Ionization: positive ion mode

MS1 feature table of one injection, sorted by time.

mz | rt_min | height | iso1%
580.536 | 15.09 | 3.9e1 | -
622.566 | 15.09 | 2.7e1 | -
551.491 | 15.09 | 2.2e1 | -
666.628 | 15.09 | 2.1e1 | -
595.545 | 15.09 | 1.9e1 | -
668.613 | 15.09 | 1.6e1 | -
223.983 | 15.09 | 5.2e1 | -
505.226 | 15.09 | 4.3e1 | -
593.536 | 15.09 | 2.0e1 | -
630.545 | 15.09 | 1.8e1 | -
541.510 | 15.09 | 1.8e1 | -
243.878 | 15.10 | 7.9e1 | -
165.989 | 15.10 | 5.4e1 | -
542.178 | 15.10 | 3.4e1 | -
574.485 | 15.10 | 3.0e1 | -
632.552 | 15.10 | 3.0e1 | -
156.993 | 15.10 | 2.4e1 | -
614.528 | 15.10 | 1.6e1 | -
385.176 | 15.10 | 1.5e1 | -
733.395 | 15.11 | 6.2e1 | 48
314.262 | 15.11 | 5.7e1 | -
485.254 | 15.11 | 5.0e1 | -
101.512 | 15.11 | 4.2e1 | -
142.992 | 15.11 | 3.7e1 | -
559.327 | 15.11 | 3.2e1 | -
690.624 | 15.11 | 1.8e1 | -
337.262 | 15.11 | 1.5e1 | -
182.963 | 15.12 | 6.1e1 | -
101.075 | 15.12 | 5.4e1 | -
524.476 | 15.12 | 4.1e1 | -
976.485 | 15.12 | 4.0e1 | -
715.117 | 15.12 | 2.3e1 | -
728.431 | 15.12 | 1.8e1 | -
540.508 | 15.13 | 3.3e1 | -
520.434 | 15.13 | 2.9e1 | -
662.595 | 15.13 | 2.6e1 | -
579.524 | 15.13 | 2.3e1 | -
504.431 | 15.13 | 2.2e1 | -
239.232 | 15.13 | 2.1e1 | -
660.596 | 15.13 | 2.0e1 | -
576.503 | 15.14 | 3.6e1 | -
110.022 | 15.14 | 3.0e1 | -
156.989 | 15.14 | 2.1e1 | -
256.908 | 15.14 | 1.7e1 | -
548.473 | 15.14 | 3.6e1 | -
593.542 | 15.14 | 2.5e1 | -
638.600 | 15.14 | 1.9e1 | -
167.987 | 15.14 | 1.8e1 | -
678.421 | 15.14 | 1.7e1 | -
186.980 | 15.15 | 6.2e1 | -
554.523 | 15.15 | 3.6e1 | -
526.491 | 15.15 | 3.4e1 | -
634.576 | 15.15 | 3.4e1 | -
141.957 | 15.15 | 3.2e1 | -
506.431 | 15.15 | 3.1e1 | -
484.445 | 15.15 | 2.0e1 | -
578.520 | 15.16 | 4.3e1 | -
618.551 | 15.16 | 3.9e1 | -
529.218 | 15.16 | 3.9e1 | -
562.487 | 15.16 | 3.3e1 | -
564.517 | 15.17 | 4.6e1 | -
566.518 | 15.17 | 3.9e1 | -
644.568 | 15.17 | 2.6e1 | -
765.408 | 15.17 | 2.0e1 | -
563.503 | 15.17 | 1.8e1 | -
468.418 | 15.17 | 1.6e1 | -
536.475 | 15.18 | 4.0e1 | -
622.574 | 15.18 | 3.9e1 | -
608.555 | 15.18 | 3.5e1 | -
610.572 | 15.18 | 3.3e1 | -
636.591 | 15.18 | 3.2e1 | -
497.456 | 15.18 | 2.0e1 | -
244.877 | 15.18 | 1.9e1 | -
500.480 | 15.18 | 1.5e1 | -
975.496 | 15.19 | 5.2e1 | -
662.607 | 15.19 | 3.7e1 | -
467.246 | 15.19 | 3.1e1 | -
624.589 | 15.19 | 2.8e1 | -
542.165 | 15.19 | 2.4e1 | -
100.963 | 15.19 | 2.4e1 | -
873.394 | 15.19 | 2.2e1 | -
495.427 | 15.19 | 1.7e1 | -
582.188 | 15.19 | 1.5e1 | -
515.319 | 15.20 | 6.3e1 | -
101.077 | 15.20 | 5.9e1 | -
871.420 | 15.20 | 5.4e1 | -
138.980 | 15.20 | 3.4e1 | -
523.469 | 15.20 | 2.1e1 | -
167.985 | 15.20 | 1.9e1 | -
633.364 | 15.20 | 1.7e1 | -
100.016 | 15.20 | 6.0e1 | -
538.486 | 15.20 | 5.4e1 | -
592.534 | 15.20 | 3.6e1 | -
518.433 | 15.20 | 2.5e1 | -
313.896 | 15.20 | 2.1e1 | -
577.503 | 15.20 | 2.1e1 | -
649.596 | 15.20 | 1.9e1 | -
125.976 | 15.20 | 1.5e1 | -
110.022 | 15.21 | 3.8e1 | -
142.989 | 15.21 | 3.5e1 | -
101.014 | 15.21 | 3.5e1 | -
586.496 | 15.21 | 3.2e1 | -
117.967 | 15.21 | 2.9e1 | -
588.494 | 15.21 | 2.6e1 | -
510.357 | 15.21 | 2.5e1 | -
619.565 | 15.21 | 2.0e1 | -
113.520 | 15.21 | 1.9e1 | -
413.251 | 15.21 | 1.9e1 | -
482.436 | 15.22 | 2.8e1 | -
617.526 | 15.22 | 2.2e1 | -
651.610 | 15.22 | 1.6e1 | -
165.988 | 15.23 | 4.3e1 | -
453.754 | 15.23 | 3.7e1 | -
156.992 | 15.23 | 2.0e1 | -
609.576 | 15.23 | 1.8e1 | -
531.220 | 15.23 | 1.7e1 | -
369.281 | 15.23 | 1.6e1 | -
538.497 | 15.24 | 4.9e1 | -
606.551 | 15.24 | 4.8e1 | -
824.488 | 15.24 | 4.4e1 | -
644.558 | 15.24 | 2.5e1 | -
621.567 | 15.24 | 2.5e1 | -
529.216 | 15.24 | 2.5e1 | -
663.608 | 15.24 | 2.1e1 | -
547.472 | 15.24 | 2.0e1 | -
286.896 | 15.24 | 1.8e1 | -
144.987 | 15.25 | 4.7e1 | -
576.503 | 15.25 | 3.9e1 | -
596.558 | 15.25 | 3.8e1 | -
604.543 | 15.25 | 3.6e1 | -
598.589 | 15.25 | 2.6e1 | -
638.614 | 15.25 | 2.5e1 | -
549.476 | 15.25 | 2.5e1 | -
182.965 | 15.25 | 7.6e1 | -
536.474 | 15.25 | 4.7e1 | -
572.463 | 15.25 | 3.4e1 | -
588.501 | 15.25 | 2.6e1 | -
427.276 | 15.26 | 4.7e1 | -
580.542 | 15.26 | 4.2e1 | -
568.534 | 15.26 | 3.8e1 | -
632.559 | 15.26 | 3.6e1 | -
506.455 | 15.26 | 2.4e1 | -
521.463 | 15.26 | 2.3e1 | -
544.444 | 15.26 | 2.3e1 | -
657.572 | 15.26 | 1.6e1 | -
471.290 | 15.27 | 6.8e1 | -
100.016 | 15.27 | 5.9e1 | -
578.516 | 15.27 | 4.9e1 | -
636.582 | 15.27 | 4.5e1 | 57
634.589 | 15.27 | 4.3e1 | -
574.481 | 15.27 | 3.3e1 | -
498.470 | 15.27 | 2.7e1 | -
607.547 | 15.27 | 2.4e1 | -
552.500 | 15.28 | 4.8e1 | -
608.570 | 15.28 | 3.9e1 | -
650.603 | 15.28 | 3.2e1 | -
605.542 | 15.28 | 2.9e1 | -
623.588 | 15.28 | 2.6e1 | -
527.495 | 15.28 | 2.1e1 | -
308.278 | 15.28 | 2.1e1 | -
243.876 | 15.29 | 6.8e1 | -
508.452 | 15.29 | 4.3e1 | -
589.512 | 15.29 | 3.1e1 | -
602.505 | 15.29 | 2.8e1 | -
113.967 | 15.29 | 2.6e1 | -
688.606 | 15.29 | 2.3e1 | -
114.022 | 15.29 | 2.3e1 | -
313.885 | 15.29 | 1.9e1 | -
554.385 | 15.29 | 1.9e1 | -
124.966 | 15.29 | 1.6e1 | -
115.969 | 15.30 | 5.1e1 | -
562.492 | 15.30 | 5.0e1 | -
574.493 | 15.30 | 4.4e1 | -
520.442 | 15.30 | 3.9e1 | -
553.508 | 15.30 | 3.2e1 | -
467.246 | 15.30 | 2.7e1 | -
698.609 | 15.30 | 1.6e1 | -
594.547 | 15.31 | 6.4e1 | -
522.471 | 15.31 | 5.0e1 | -
648.597 | 15.31 | 4.1e1 | -
567.534 | 15.31 | 2.4e1 | -
968.485 | 15.31 | 2.1e1 | -
651.612 | 15.31 | 1.6e1 | -
615.219 | 15.31 | 7.6e1 | -
245.880 | 15.31 | 3.4e1 | -
830.431 | 15.31 | 2.9e1 | -
800.443 | 15.31 | 2.4e1 | -
799.457 | 15.32 | 5.0e1 | -
622.581 | 15.32 | 4.7e1 | -
618.548 | 15.32 | 4.1e1 | 53
560.471 | 15.32 | 3.7e1 | -
563.501 | 15.32 | 3.3e1 | -
156.990 | 15.32 | 2.3e1 | -
245.873 | 15.33 | 3.5e1 | -
539.506 | 15.33 | 3.0e1 | -
644.570 | 15.33 | 2.9e1 | -
670.559 | 15.33 | 1.7e1 | -
566.528 | 15.34 | 6.2e1 | -
546.456 | 15.34 | 3.0e1 | -
600.373 | 15.34 | 2.5e1 | -
